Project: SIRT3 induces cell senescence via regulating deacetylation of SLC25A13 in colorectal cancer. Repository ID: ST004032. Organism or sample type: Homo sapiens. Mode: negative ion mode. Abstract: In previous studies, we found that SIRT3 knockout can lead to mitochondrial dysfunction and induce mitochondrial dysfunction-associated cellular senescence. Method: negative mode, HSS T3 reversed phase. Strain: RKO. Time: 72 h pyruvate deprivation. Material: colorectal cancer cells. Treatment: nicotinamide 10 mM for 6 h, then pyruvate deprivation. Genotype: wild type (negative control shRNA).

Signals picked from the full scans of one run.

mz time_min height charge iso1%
169.0237 8.14 3.5e5 - -
289.0668 8.14 2.9e5 - -
118.0127 8.14 2.9e5 - -
341.1816 8.14 2.5e5 - -
196.0599 8.15 1.8e6 - -
217.1180 8.15 1.7e6 - -
127.0130 8.15 1.5e6 - -
348.0856 8.15 1.3e6 - -
511.1155 8.15 1.2e6 - -
270.1449 8.15 8.6e5 - -
684.1366 8.15 8.4e5 - -
489.1276 8.15 8.0e5 - -
352.1137 8.15 7.7e5 - -
373.0820 8.15 7.1e5 - -
351.0038 8.15 6.9e5 - -
198.0756 8.15 6.8e5 - -
278.1134 8.15 6.7e5 - -
308.1602 8.15 6.6e5 - -
428.0656 8.15 6.6e5 - -
344.1813 8.15 6.5e5 - -
161.0801 8.15 6.1e5 - -
188.0547 8.15 5.4e5 - -
358.1971 8.15 5.3e5 - -
182.0918 8.15 5.1e5 - -
330.0931 8.15 4.8e5 - -
189.0389 8.15 4.6e5 - -
122.0329 8.15 3.6e5 - -
110.0229 8.15 3.5e5 - -
336.0494 8.15 3.3e5 - -
386.1193 8.15 3.2e5 - -
259.0212 8.15 3.1e5 - -
399.1502 8.15 3.0e5 - -
385.1715 8.15 3.0e5 - -
288.1553 8.15 2.8e5 - -
626.1407 8.15 2.8e5 - -
371.1921 8.15 2.8e5 - -
314.1709 8.15 2.3e5 - -
410.1189 8.15 2.2e5 - -
387.1872 8.15 2.2e5 - -
242.0404 8.15 2.1e5 - -
430.1922 8.15 1.9e5 - -
200.0550 8.15 1.9e5 - -
374.1554 8.17 2.1e6 1 15
125.0337 8.17 2.0e6 - -
82.9523 8.17 1.6e6 - -
232.0578 8.17 1.5e6 - -
78.9572 8.17 1.2e6 - -
244.1290 8.17 1.2e6 - -
325.0431 8.17 1.1e6 - -
185.0551 8.17 1.1e6 - -
474.0711 8.17 1.1e6 - -
447.2079 8.17 1.0e6 - -
334.1396 8.17 9.4e5 - -
432.1064 8.17 9.1e5 - -
102.0178 8.17 8.3e5 - -
147.0433 8.17 7.8e5 - -
420.1432 8.17 6.7e5 - -
310.0010 8.17 5.8e5 - -
308.9930 8.17 5.7e5 - -
394.1270 8.17 5.6e5 - -
429.0732 8.17 5.4e5 - -
84.9493 8.17 5.2e5 - -
328.1500 8.17 4.8e5 - -
230.0658 8.17 4.5e5 - -
349.1059 8.17 4.3e5 - -
197.0552 8.17 4.2e5 - -
112.0385 8.17 4.1e5 - -
354.9983 8.17 3.9e5 - -
338.1097 8.17 3.3e5 - -
173.0438 8.17 3.2e5 - -
210.0757 8.17 3.1e5 - -
342.0932 8.17 3.0e5 - -
135.0432 8.17 2.9e5 - -
344.1448 8.18 1.7e6 - -
342.1656 8.18 1.1e6 - -
434.1220 8.18 1.0e6 - -
190.0163 8.18 1.0e6 - -
372.1397 8.18 9.5e5 - -
495.0844 8.18 9.4e5 - -
202.0705 8.18 8.4e5 - -
356.1813 8.18 7.7e5 - -
326.1233 8.18 6.8e5 - -
258.1447 8.18 6.8e5 - -
401.1661 8.18 6.4e5 - -
473.1316 8.18 4.2e5 - -
85.0276 8.18 4.2e5 - -
340.1135 8.18 3.6e5 - -
236.0914 8.18 3.4e5 - -
312.0010 8.18 2.6e5 - -
315.1660 8.18 2.5e5 - -
226.0708 8.18 2.4e5 - -
157.0236 8.18 2.2e5 - -
114.0541 8.18 2.1e5 - -
216.0501 8.18 1.8e5 - -
129.0174 8.20 1.7e6 - -
296.1125 8.20 1.6e6 - -
314.1345 8.20 1.6e6 - -
249.0616 8.20 1.3e6 - -
192.0320 8.20 1.3e6 - -
201.1229 8.20 1.0e6 - -
231.1336 8.20 9.2e5 - -
355.1609 8.20 4.9e5 - -
409.0044 8.20 3.9e5 - -
310.1760 8.20 3.7e5 - -
404.1117 8.20 2.8e5 - -
308.1086 8.20 2.6e5 - -
205.0713 8.20 2.1e5 - -
132.0283 8.20 2.1e5 - -
198.0504 8.20 1.8e5 - -
368.1196 8.20 1.8e5 - -
88.0021 8.22 1.9e6 - -
141.0287 8.22 1.1e6 - -
130.0854 8.22 9.9e5 - -
352.0628 8.22 9.8e5 - -
114.0178 8.22 9.3e5 - -
342.1292 8.22 7.3e5 - -
99.0181 8.22 7.1e5 - -
445.1378 8.22 5.7e5 - -
259.0383 8.22 5.4e5 - -
359.1557 8.22 4.7e5 - -
505.1070 8.22 4.0e5 - -
284.1240 8.22 2.9e5 - -
267.0955 8.22 2.8e5 - -
159.0393 8.22 2.5e5 - -
171.0394 8.22 2.2e5 - -
253.0564 8.22 1.8e5 - -
490.1236 8.23 2.1e6 1 27
349.0792 8.23 2.0e6 1 8
109.0388 8.23 1.7e6 - -
219.0995 8.23 1.7e6 - -
216.0864 8.23 1.4e6 - -
225.0867 8.23 1.3e6 - -
318.0274 8.23 1.3e6 - -
98.0229 8.23 1.1e6 - -
113.0337 8.23 9.8e5 - -
308.0975 8.23 9.5e5 - -
276.0607 8.23 9.2e5 - -
271.0924 8.23 8.8e5 - -
96.0072 8.23 8.4e5 - -
500.1514 8.23 8.1e5 - -
172.0962 8.23 5.7e5 - -
144.0283 8.23 5.5e5 - -
313.0246 8.23 5.4e5 - -
501.1932 8.23 5.1e5 - -
317.0977 8.23 4.8e5 - -
319.1132 8.23 4.4e5 - -
129.0287 8.23 4.1e5 - -
188.0913 8.23 3.9e5 - -
468.1250 8.23 3.6e5 - -
450.1530 8.23 3.2e5 - -
168.0397 8.23 3.0e5 - -
403.1818 8.23 2.7e5 - -
126.0178 8.23 2.5e5 - -
159.0281 8.23 2.2e5 - -
200.0912 8.23 1.8e5 - -
261.0539 8.25 1.8e6 - -
122.0228 8.25 1.1e6 - -
137.0225 8.25 8.1e5 - -
302.0634 8.25 7.6e5 - -
186.0754 8.25 3.8e5 - -
113.0589 8.25 2.2e5 - -
84.0072 8.26 1.7e6 - -
317.0189 8.26 1.3e6 - -
456.1736 8.26 9.9e5 - -
227.1386 8.26 8.5e5 - -
388.1712 8.26 8.5e5 - -
356.1450 8.26 8.1e5 - -
350.1443 8.26 7.1e5 - -
153.0287 8.26 4.4e5 - -
218.1208 8.26 3.5e5 - -
446.1219 8.26 3.3e5 - -
278.0582 8.26 2.9e5 - -
158.0441 8.26 2.6e5 - -
194.0556 8.26 2.6e5 - -
145.0236 8.26 2.5e5 - -
182.0555 8.26 2.3e5 - -
183.0395 8.26 1.7e5 - -
346.1605 8.28 1.0e6 1 20
136.0497 8.28 9.1e5 - -
86.0229 8.28 8.1e5 - -
298.1396 8.28 7.1e5 - -
164.0448 8.28 6.0e5 - -
503.1435 8.28 5.6e5 - -
452.2500 8.28 4.3e5 - -
139.0131 8.28 4.3e5 - -
138.0290 8.28 4.1e5 - -
96.8356 8.28 2.5e5 - -
429.1975 8.28 2.5e5 - -
322.1396 8.28 2.3e5 - -
332.0953 8.28 2.0e5 - -
170.0554 8.28 1.9e5 - -
284.1604 8.29 2.0e6 1 13
302.1345 8.29 1.7e6 1 16
229.1544 8.29 1.7e6 - -
293.1132 8.29 8.4e5 - -
429.1085 8.29 7.4e5 - -
291.0646 8.29 5.8e5 - -
418.1273 8.29 4.3e5 - -
399.1869 8.29 4.0e5 - -
394.1368 8.29 3.9e5 - -
